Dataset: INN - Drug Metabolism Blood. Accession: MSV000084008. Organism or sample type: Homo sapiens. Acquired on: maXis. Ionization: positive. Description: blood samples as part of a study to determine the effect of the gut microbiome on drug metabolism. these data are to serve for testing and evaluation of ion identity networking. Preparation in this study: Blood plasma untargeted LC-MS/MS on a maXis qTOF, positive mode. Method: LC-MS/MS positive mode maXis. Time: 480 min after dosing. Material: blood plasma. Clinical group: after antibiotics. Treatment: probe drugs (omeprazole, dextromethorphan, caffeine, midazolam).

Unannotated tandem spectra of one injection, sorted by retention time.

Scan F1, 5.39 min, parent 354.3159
idx,Ion m/z,I(rel)
1,77.005,136
2,111.116,95
3,127.094,116
4,129.073,118
5,131.088,121
6,132.093,130
7,141.108,95
8,147.080,217
9,163.122,139
10,168.186,121
11,313.290,379
12,314.297,156
13,331.243,127
14,331.303,1000
15,332.301,358
16,339.352,118
17,351.842,145
18,354.316,616

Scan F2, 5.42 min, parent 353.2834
idx,Ion m/z,I(rel)
1,101.040,163
2,111.061,261
3,113.078,371
4,117.073,323
5,131.087,278
6,147.082,306
7,189.007,184
8,191.020,224
9,225.037,200
10,229.042,192
11,291.300,163
12,309.820,286
13,313.288,469
14,314.293,302
15,331.177,171
16,331.303,1000
17,332.304,290
18,333.307,204

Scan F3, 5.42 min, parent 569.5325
idx,Ion m/z,I(rel)
1,117.038,22
2,272.851,22
3,281.290,18
4,282.271,16
5,299.248,18
6,300.311,13
7,309.316,16
8,310.306,24
9,313.292,20
10,317.251,39
11,318.252,16
12,331.301,25
13,551.527,71
14,552.526,39
15,553.517,13
16,554.551,13
17,566.523,15
18,569.533,1000

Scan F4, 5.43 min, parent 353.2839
idx,Ion m/z,I(rel)
1,79.001,110
2,79.023,110
3,97.099,112
4,127.101,110
5,131.089,201
6,132.982,120
7,191.018,125
8,199.023,125
9,309.319,128
10,313.161,125
11,313.291,188
12,314.161,120
13,331.173,120
14,331.303,1000
15,332.308,117
16,349.311,157
17,351.150,141
18,351.219,123

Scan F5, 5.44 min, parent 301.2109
idx,Ion m/z,I(rel)
1,80.946,45
2,96.089,25
3,169.083,26
4,177.059,39
5,197.082,35
6,221.120,39
7,240.127,41
8,240.245,56
9,257.253,27
10,258.250,315
11,276.262,52
12,278.910,51
13,285.916,43
14,301.211,1000

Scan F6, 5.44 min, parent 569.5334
idx,Ion m/z,I(rel)
1,141.108,15
2,225.201,16
3,283.279,20
4,291.891,15
5,299.229,19
6,311.294,14
7,328.341,23
8,331.303,16
9,349.698,15
10,353.260,17
11,402.143,15
12,407.324,15
13,456.186,16
14,541.177,19
15,551.532,57
16,552.522,26
17,566.577,31
18,569.532,1000

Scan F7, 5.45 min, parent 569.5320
idx,Ion m/z,I(rel)
1,162.056,60
2,190.893,43
3,310.331,37
4,326.013,43
5,328.335,65
6,401.197,43
7,440.205,37
8,441.213,48
9,446.716,42
10,475.068,38
11,516.514,39
12,541.184,55
13,552.525,37
14,553.521,82
15,566.448,47
16,566.563,65
17,567.393,75
18,569.529,1000

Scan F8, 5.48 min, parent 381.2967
idx,Ion m/z,I(rel)
1,99.047,198
2,99.080,193
3,121.058,167
4,123.039,177
5,123.114,177
6,156.136,156
7,164.079,151
8,184.882,167
9,221.009,135
10,223.219,146
11,273.251,162
12,293.192,208
13,321.307,177
14,324.322,156
15,338.344,1000
16,341.884,224
17,364.337,177
18,379.176,162

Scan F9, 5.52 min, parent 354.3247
idx,Ion m/z,I(rel)
1,75.025,78
2,95.016,92
3,127.093,101
4,129.071,89
5,131.088,115
6,147.084,365
7,163.110,80
8,209.041,92
9,257.128,80
10,293.256,80
11,295.253,121
12,295.287,83
13,296.284,164
14,313.291,646
15,314.296,106
16,331.304,1000
17,332.307,399
18,333.296,83

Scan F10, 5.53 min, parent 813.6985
idx,Ion m/z,I(rel)
1,184.073,1000
2,185.076,84
3,453.215,32

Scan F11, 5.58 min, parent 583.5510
idx,Ion m/z,I(rel)
1,184.889,94
2,196.864,66
3,224.116,80
4,235.243,64
5,238.084,64
6,299.132,76
7,302.811,80
8,313.763,59
9,382.285,66
10,413.958,76
11,414.301,64
12,442.179,68
13,515.263,71
14,523.282,64
15,536.166,66
16,580.394,83
17,581.670,59
18,583.550,1000

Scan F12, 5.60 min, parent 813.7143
idx,Ion m/z,I(rel)
1,184.074,1000
2,811.665,40

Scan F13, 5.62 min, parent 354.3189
idx,Ion m/z,I(rel)
1,77.005,287
2,85.048,179
3,95.017,228
4,101.040,199
5,107.056,114
6,117.073,218
7,131.087,134
8,147.082,453
9,157.101,156
10,231.155,134
11,295.273,222
12,311.287,124
13,313.290,257
14,331.167,140
15,331.300,1000
16,332.302,371
17,349.311,287
18,354.324,257

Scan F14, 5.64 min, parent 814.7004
idx,Ion m/z,I(rel)
1,184.072,1000
2,185.074,122
3,795.668,37
4,811.674,30
5,814.691,138

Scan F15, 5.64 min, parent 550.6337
idx,Ion m/z,I(rel)
1,136.047,869
2,190.023,710
3,191.896,816
4,208.907,526
5,281.150,1000
6,307.257,631
7,387.250,921
8,410.859,579
9,412.856,631
10,433.298,842
11,482.846,579
12,489.071,605
13,509.274,579
14,511.318,869
15,513.400,605
16,547.336,710
17,547.416,605
18,548.976,631

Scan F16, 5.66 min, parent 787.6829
idx,Ion m/z,I(rel)
1,125.002,31
2,184.074,1000
3,397.046,33
4,784.580,35

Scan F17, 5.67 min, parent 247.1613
idx,Ion m/z,I(rel)
1,83.058,50
2,124.085,1000
3,125.094,88
4,126.001,47
5,165.097,73
6,206.149,94
7,207.141,82
8,221.147,106
9,230.136,141
10,240.880,117
11,245.147,50

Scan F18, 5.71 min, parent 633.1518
idx,Ion m/z,I(rel)
1,198.155,33
2,223.061,73
3,226.956,38
4,289.006,26
5,314.888,27
6,329.073,26
7,341.947,37
8,343.015,29
9,350.208,29
10,356.071,29
11,360.062,37
12,460.995,30
13,491.392,37
14,495.326,32
15,573.519,28
16,588.126,29
17,631.461,41
18,633.149,1000

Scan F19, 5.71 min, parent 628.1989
idx,Ion m/z,I(rel)
1,149.046,191
2,223.060,464
3,271.109,143
4,283.064,147
5,285.000,266
6,299.061,386
7,342.771,201
8,355.073,921
9,356.068,560
10,357.064,218
11,359.026,235
12,371.101,1000
13,372.104,642
14,373.101,440
15,429.095,191
16,445.108,300
17,446.127,212
18,625.030,201

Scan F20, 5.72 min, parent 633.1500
idx,Ion m/z,I(rel)
1,165.051,20
2,181.079,24
3,223.062,21
4,284.039,19
5,285.004,28
6,299.072,20
7,355.069,28
8,356.067,38
9,357.065,93
10,372.112,28
11,373.095,68
12,375.076,23
13,435.809,23
14,447.112,46
15,476.885,20
16,631.246,20
17,631.565,23
18,633.150,1000

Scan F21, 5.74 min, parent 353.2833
idx,Ion m/z,I(rel)
1,76.026,37
2,85.045,28
3,99.063,28
4,101.041,67
5,131.088,27
6,135.086,28
7,137.132,31
8,147.084,31
9,159.121,26
10,198.058,36
11,260.031,43
12,261.254,26
13,289.126,30
14,313.291,34
15,331.306,130
16,351.183,32
17,351.245,52
18,353.280,1000

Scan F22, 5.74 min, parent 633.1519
idx,Ion m/z,I(rel)
1,163.000,56
2,223.060,138
3,300.057,57
4,305.106,57
5,329.242,72
6,332.115,71
7,344.101,79
8,353.287,149
9,355.064,86
10,356.066,68
11,357.063,141
12,371.103,57
13,372.107,152
14,373.099,107
15,630.235,99
16,631.237,81
17,631.375,58
18,633.149,1000

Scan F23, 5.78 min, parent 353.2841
idx,Ion m/z,I(rel)
1,77.005,76
2,85.100,65
3,95.018,82
4,99.063,68
5,99.114,74
6,139.076,63
7,179.111,53
8,185.127,84
9,237.111,68
10,297.168,80
11,310.314,88
12,321.128,63
13,329.298,59
14,331.303,225
15,332.308,59
16,351.172,61
17,351.219,63
18,353.281,1000

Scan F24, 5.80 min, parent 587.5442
idx,Ion m/z,I(rel)
1,286.131,43
2,299.139,1000
3,300.141,205
4,584.261,76
5,585.267,61
6,587.552,104

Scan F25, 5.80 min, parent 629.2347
idx,Ion m/z,I(rel)
1,111.115,84
2,243.080,68
3,299.061,64
4,331.102,1000
5,332.104,94
6,343.097,172
7,355.068,122
8,387.984,98
9,392.327,82
10,426.755,84
11,472.158,88
12,525.149,70
13,571.509,68
14,596.762,86
15,625.329,72
16,627.227,92
17,627.401,114
18,629.236,281

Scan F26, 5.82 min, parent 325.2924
idx,Ion m/z,I(rel)
1,109.097,51
2,115.060,98
3,137.129,64
4,139.073,68
5,184.896,68
6,186.978,64
7,211.881,64
8,241.882,53
9,245.881,96
10,267.262,45
11,281.903,81
12,284.913,49
13,285.279,135
14,325.293,1000

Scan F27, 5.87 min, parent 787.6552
idx,Ion m/z,I(rel)
1,109.019,35
2,184.073,1000
3,185.077,166
4,380.782,34
5,382.805,41
6,413.269,36
7,416.798,33
8,453.742,34
9,485.714,33
10,498.232,41
11,511.072,35
12,550.617,32
13,560.068,50
14,636.195,39
15,669.334,40
16,680.544,34
17,703.403,32
18,785.646,43

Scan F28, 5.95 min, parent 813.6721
idx,Ion m/z,I(rel)
1,86.094,36
2,124.997,87
3,184.072,1000
4,810.619,31
5,811.572,32
6,813.684,243

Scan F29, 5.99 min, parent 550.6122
idx,Ion m/z,I(rel)
1,187.080,875
2,190.902,425
3,213.011,825
4,222.881,875
5,273.196,425
6,295.012,1000
7,296.893,850
8,297.105,800
9,330.838,675
10,348.206,825
11,381.290,750
12,443.300,575
13,468.750,925
14,480.360,750
15,493.101,475
16,512.508,875
17,519.753,550
18,547.762,700

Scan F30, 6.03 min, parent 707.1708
idx,Ion m/z,I(rel)
1,162.906,26
2,184.071,27
3,190.902,32
4,200.956,26
5,223.062,28
6,284.818,28
7,286.007,27
8,299.048,26
9,357.063,43
10,361.023,35
11,373.095,37
12,381.293,37
13,455.316,26
14,521.144,27
15,571.388,27
16,574.655,28
17,644.315,26
18,707.169,1000

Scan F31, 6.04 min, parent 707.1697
idx,Ion m/z,I(rel)
1,190.900,22
2,206.958,21
3,219.175,19
4,223.064,28
5,281.045,22
6,286.026,28
7,297.086,29
8,355.067,23
9,357.062,25
10,361.029,20
11,371.091,25
12,373.099,46
13,374.092,19
14,430.090,25
15,431.084,22
16,432.083,44
17,446.118,28
18,707.166,1000

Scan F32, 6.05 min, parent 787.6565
idx,Ion m/z,I(rel)
1,82.943,39
2,133.984,46
3,184.073,1000
4,190.867,53
5,215.142,42
6,237.049,50
7,237.100,43
8,302.803,43
9,406.795,62
10,410.769,40
11,559.510,177
12,587.038,40
13,589.867,47
14,616.783,40
15,704.633,42
16,707.001,43
17,782.664,43
18,785.645,136

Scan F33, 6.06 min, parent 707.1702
idx,Ion m/z,I(rel)
1,168.117,21
2,223.064,24
3,230.063,19
4,268.002,17
5,278.191,25
6,292.039,23
7,299.073,21
8,300.094,17
9,355.068,35
10,356.063,26
11,371.104,32
12,372.094,19
13,373.095,39
14,413.256,18
15,551.102,18
16,644.029,33
17,653.151,19
18,707.169,1000

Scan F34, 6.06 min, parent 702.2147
idx,Ion m/z,I(rel)
1,185.894,138
2,229.932,148
3,266.961,151
4,266.995,221
5,299.058,269
6,342.023,225
7,355.070,510
8,356.068,164
9,357.069,285
10,359.027,131
11,371.100,1000
12,372.098,262
13,397.001,128
14,429.087,245
15,432.085,178
16,445.115,161
17,446.120,245
18,529.214,138

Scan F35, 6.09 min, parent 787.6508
idx,Ion m/z,I(rel)
1,100.112,109
2,140.068,115
3,166.063,103
4,184.070,1000
5,184.882,106
6,228.985,100
7,284.813,121
8,306.020,91
9,389.922,94
10,412.756,136
11,440.054,91
12,501.103,94
13,559.514,103
14,560.514,124
15,661.469,109
16,669.057,109
17,717.222,106
18,785.589,176

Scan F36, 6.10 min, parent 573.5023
idx,Ion m/z,I(rel)
1,121.063,120
2,178.876,101
3,182.974,97
4,239.153,104
5,268.945,65
6,377.194,162
7,403.075,114
8,430.985,127
9,435.223,65
10,465.814,75
11,497.892,91
12,506.007,146
13,516.364,78
14,555.166,110
15,558.483,84
16,568.032,84
17,571.424,81
18,573.499,1000

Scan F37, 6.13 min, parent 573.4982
idx,Ion m/z,I(rel)
1,151.034,55
2,189.009,70
3,208.893,109
4,239.007,70
5,261.066,68
6,273.026,48
7,286.843,73
8,312.295,82
9,321.166,84
10,360.760,70
11,405.171,82
12,445.162,57
13,457.377,61
14,480.884,50
15,511.339,66
16,570.549,70
17,571.577,59
18,573.496,1000

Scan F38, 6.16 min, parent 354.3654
idx,Ion m/z,I(rel)
1,107.966,64
2,115.961,40
3,123.117,114
4,168.921,57
5,193.195,71
6,198.185,50
7,204.113,102
8,229.014,62
9,237.180,76
10,251.019,93
11,291.880,81
12,295.108,69
13,308.944,76
14,354.370,1000

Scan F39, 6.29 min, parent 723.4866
idx,Ion m/z,I(rel)
1,140.068,32
2,551.321,50
3,607.395,69
4,663.450,133
5,664.471,50
6,685.437,1000
7,686.438,385
8,687.436,64

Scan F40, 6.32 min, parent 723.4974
idx,Ion m/z,I(rel)
1,383.141,31
2,495.262,44
3,551.322,70
4,552.329,32
5,607.393,64
6,608.396,63
7,663.452,130
8,664.461,86
9,685.437,1000
10,686.440,269
11,687.442,43

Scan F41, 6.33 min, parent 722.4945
idx,Ion m/z,I(rel)
1,439.200,53
2,495.269,56
3,496.275,32
4,607.392,87
5,663.457,155
6,664.459,55
7,685.437,1000
8,686.442,237
9,687.433,39

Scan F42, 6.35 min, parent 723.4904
idx,Ion m/z,I(rel)
1,551.335,55
2,607.390,57
3,608.398,31
4,663.450,137
5,664.457,78
6,685.436,1000
7,686.443,207
8,687.450,56

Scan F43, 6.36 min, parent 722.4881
idx,Ion m/z,I(rel)
1,439.197,33
2,495.268,87
3,551.323,36
4,551.349,41
5,607.405,83
6,608.391,73
7,663.454,235
8,664.459,124
9,665.460,93
10,685.436,1000
11,686.442,397

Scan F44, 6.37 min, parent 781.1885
idx,Ion m/z,I(rel)
1,80.944,119
2,81.070,66
3,98.003,68
4,184.072,108
5,271.128,62
6,293.839,114
7,300.066,128
8,356.066,92
9,363.335,77
10,371.089,97
11,373.094,94
12,374.094,147
13,402.739,73
14,438.843,62
15,445.124,75
16,708.652,70
17,737.010,117
18,781.190,1000

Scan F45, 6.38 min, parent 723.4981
idx,Ion m/z,I(rel)
1,495.258,36
2,551.328,63
3,552.339,46
4,607.393,87
5,663.460,239
6,664.449,61
7,685.436,1000
8,686.443,277
9,687.436,67

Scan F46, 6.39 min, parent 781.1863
idx,Ion m/z,I(rel)
1,153.089,30
2,167.053,61
3,224.064,44
4,282.062,36
5,283.038,34
6,285.011,56
7,299.061,55
8,300.065,44
9,356.072,32
10,357.063,121
11,371.104,104
12,372.102,81
13,373.098,63
14,430.082,81
15,431.086,33
16,447.113,44
17,663.470,36
18,781.188,1000

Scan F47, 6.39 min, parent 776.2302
idx,Ion m/z,I(rel)
1,267.000,215
2,281.055,230
3,297.073,404
4,299.066,352
5,300.064,374
6,301.059,244
7,342.018,185
8,355.071,1000
9,356.064,382
10,357.071,248
11,359.030,285
12,371.101,922
13,372.103,233
14,373.097,470
15,429.096,193
16,431.096,230
17,445.116,737
18,503.101,256

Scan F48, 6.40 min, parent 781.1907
idx,Ion m/z,I(rel)
1,224.067,34
2,236.053,26
3,267.003,44
4,268.978,27
5,286.008,46
6,297.082,29
7,355.072,41
8,357.063,32
9,359.024,29
10,371.108,94
11,372.104,121
12,373.103,81
13,429.093,35
14,432.084,45
15,446.122,31
16,447.122,48
17,503.124,38
18,781.185,1000

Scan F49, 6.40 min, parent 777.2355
idx,Ion m/z,I(rel)
1,223.066,278
2,225.066,313
3,281.053,194
4,282.045,173
5,297.083,212
6,299.063,236
7,300.071,161
8,355.071,1000
9,359.034,239
10,371.103,979
11,372.091,295
12,429.082,161
13,430.082,179
14,431.090,251
15,445.125,541
16,447.118,307
17,503.115,206
18,504.106,203

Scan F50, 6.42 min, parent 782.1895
idx,Ion m/z,I(rel)
1,82.943,97
2,98.918,52
3,116.107,53
4,173.990,52
5,184.071,225
6,248.861,55
7,281.051,92
8,310.920,52
9,347.109,56
10,355.069,91
11,358.080,59
12,372.098,114
13,431.087,55
14,445.129,67
15,698.670,58
16,722.832,55
17,754.387,72
18,782.186,1000

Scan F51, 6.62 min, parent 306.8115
idx,Ion m/z,I(rel)
1,80.947,1000
2,82.946,131
3,90.975,129
4,107.967,120
5,118.956,33
6,138.905,234
7,140.903,106
8,153.010,38
9,158.907,32
10,158.964,41
11,167.999,32
12,170.973,31
13,190.904,93
14,282.896,47
15,305.158,798
16,305.239,64

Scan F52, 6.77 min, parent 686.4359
idx,Ion m/z,I(rel)
1,121.988,132
2,146.005,89
3,207.067,114
4,218.919,160
5,248.815,125
6,301.221,153
7,354.076,146
8,392.839,93
9,402.727,103
10,433.776,89
11,440.159,121
12,449.342,178
13,533.452,93
14,569.766,93
15,629.552,96
16,642.135,107
17,683.668,96
18,686.442,1000

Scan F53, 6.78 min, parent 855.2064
idx,Ion m/z,I(rel)
1,243.073,61
2,281.049,96
3,341.024,78
4,355.078,150
5,356.081,107
6,358.069,91
7,359.070,62
8,371.105,157
9,372.104,166
10,431.082,112
11,432.088,64
12,446.134,120
13,447.122,74
14,505.111,75
15,565.640,70
16,725.048,67
17,817.217,109
18,855.211,1000

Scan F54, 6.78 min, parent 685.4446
idx,Ion m/z,I(rel)
1,173.144,61
2,190.902,73
3,220.906,46
4,274.110,57
5,276.926,50
6,286.898,62
7,290.853,61
8,300.815,54
9,324.246,48
10,354.869,48
11,364.869,59
12,446.768,62
13,457.693,73
14,459.693,54
15,512.402,59
16,641.945,73
17,683.459,62
18,685.439,1000

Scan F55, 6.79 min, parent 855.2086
idx,Ion m/z,I(rel)
1,223.061,92
2,225.041,58
3,256.825,55
4,287.012,55
5,299.055,50
6,341.017,77
7,355.068,99
8,356.066,226
9,357.075,82
10,359.028,73
11,371.100,146
12,372.103,107
13,373.101,63
14,429.097,63
15,431.089,77
16,445.119,55
17,446.122,95
18,855.207,1000

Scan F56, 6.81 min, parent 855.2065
idx,Ion m/z,I(rel)
1,200.860,58
2,223.066,113
3,239.094,90
4,256.823,56
5,300.805,56
6,355.067,91
7,356.071,212
8,357.065,144
9,361.027,60
10,371.101,70
11,373.101,120
12,429.083,83
13,445.120,145
14,446.120,111
15,516.923,70
16,831.443,57
17,853.238,73
18,855.209,1000

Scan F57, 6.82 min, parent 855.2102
idx,Ion m/z,I(rel)
1,115.963,64
2,223.059,114
3,300.070,80
4,322.807,75
5,343.006,65
6,355.072,126
7,356.035,67
8,356.065,89
9,357.055,74
10,357.086,74
11,371.104,92
12,372.101,59
13,373.103,149
14,429.091,60
15,512.702,60
16,818.236,67
17,853.208,69
18,855.207,1000

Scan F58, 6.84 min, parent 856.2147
idx,Ion m/z,I(rel)
1,156.988,209
2,223.051,221
3,224.984,178
4,251.202,190
5,360.032,233
6,373.099,460
7,378.191,239
8,397.265,245
9,432.092,215
10,476.665,227
11,499.165,184
12,545.005,215
13,548.832,233
14,550.712,215
15,613.011,251
16,663.832,203
17,716.951,239
18,856.221,1000

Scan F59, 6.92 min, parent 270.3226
idx,Ion m/z,I(rel)
1,186.217,1000
2,187.222,647
3,213.013,647

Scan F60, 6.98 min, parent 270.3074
idx,Ion m/z,I(rel)
1,82.945,142
2,124.087,112
3,143.901,97
4,181.006,97
5,186.126,83
6,187.231,100
7,213.006,89
8,270.311,1000
